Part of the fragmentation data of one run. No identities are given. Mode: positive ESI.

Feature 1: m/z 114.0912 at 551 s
114.0531/11|114.0917/100|114.4191/3

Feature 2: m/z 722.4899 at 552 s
327.0798/28|383.1411/39|439.2053/28|495.2673/64|496.2761/20|551.3253/41|552.3245/19|607.3960/35|663.4496/100|664.4564/33

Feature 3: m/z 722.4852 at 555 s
383.1405/20|439.2117/21|495.2658/55|496.2728/21|551.3319/35|607.3869/46|608.3845/20|663.4527/100|664.4483/35|685.4373/25

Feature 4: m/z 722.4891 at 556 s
327.0840/25|385.1524/15|439.2053/38|495.2582/56|496.2640/21|551.3281/35|607.4158/22|663.4535/100|664.4282/25|664.4761/27

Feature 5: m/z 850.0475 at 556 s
117.0891/22|157.1166/22|291.2033/25|344.8890/19|446.2866/20|577.2020/19|655.9669/21|807.9372/31|808.0104/100|808.0856/22

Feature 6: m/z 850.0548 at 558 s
175.1289/25|181.1966/25|227.9303/55|283.0241/22|324.9273/22|329.1437/27|543.9696/26|593.5354/24|808.0128/100|850.0640/26

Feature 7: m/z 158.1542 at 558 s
99.0402/4|158.1543/100

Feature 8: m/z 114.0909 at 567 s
113.7751/3|114.0258/13|114.0924/100|114.1247/21

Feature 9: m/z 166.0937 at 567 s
84.0419/11|103.0488/14|120.0800/13|124.0706/14|124.0899/12|125.1353/17|166.0933/100

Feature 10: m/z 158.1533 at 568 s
133.9742/18|158.1529/100

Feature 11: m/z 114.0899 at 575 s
113.0956/10|114.0284/14|114.0408/14|114.0926/100|114.1186/14

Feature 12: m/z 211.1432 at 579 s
93.0709/11|126.0895/11|183.1216/7|183.1494/7|194.9640/11|195.1214/13|211.1404/100

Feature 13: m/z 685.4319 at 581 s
341.1051/7|401.1292/6|441.1793/5|491.9868/5|498.2679/5|609.3533/6|625.3946/14|627.3749/8|665.4889/6|685.4313/100

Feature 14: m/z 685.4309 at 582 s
132.0968/9|192.8987/5|275.1541/8|340.1798/6|345.0223/6|442.2000/8|457.1959/5|597.9491/8|623.5044/6|685.4314/100

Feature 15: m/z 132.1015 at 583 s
86.0916/20|121.9663/100|122.9709/15

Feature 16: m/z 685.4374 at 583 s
233.1734/11|498.2603/9|513.2256/8|513.2554/9|599.9437/11|625.3909/12|626.3754/12|668.1570/7|683.2552/13|685.4434/100

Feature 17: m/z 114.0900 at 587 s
113.0417/14|114.0657/24|114.0908/100

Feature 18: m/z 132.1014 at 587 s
86.0968/16|121.9673/59|123.9531/6|132.0987/100

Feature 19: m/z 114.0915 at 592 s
103.9646/13|114.0924/100

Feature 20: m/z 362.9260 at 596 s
90.9776/14|158.9630/36|224.0159/7|226.9168/12|226.9509/100|248.0296/6|270.9391/8|335.0020/6|360.9568/8|361.0891/7

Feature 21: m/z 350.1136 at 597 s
176.9920/11|183.1012/10|200.9777/8|236.9329/9|268.0643/57|269.0576/17|270.0642/10|309.0855/100|310.0901/20|311.0847/19

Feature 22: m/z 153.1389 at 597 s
96.0821/7|107.9620/8|109.9583/8|118.9420/6|131.9784/9|133.9763/7|140.9518/7|142.9699/9|148.0263/12|153.1402/100

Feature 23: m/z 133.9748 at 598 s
84.9212/9|110.9086/10|118.9390/11|119.9680/10|123.9647/100

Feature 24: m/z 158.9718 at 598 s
113.9596/14|115.9756/18|116.9742/28|118.9720/15|131.9730/15|134.9848/15|141.0956/19|148.9369/15|148.9617/100|152.9984/16

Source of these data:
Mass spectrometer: maXis
Run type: blank
Study: Staphylococcus healthy skin isolates
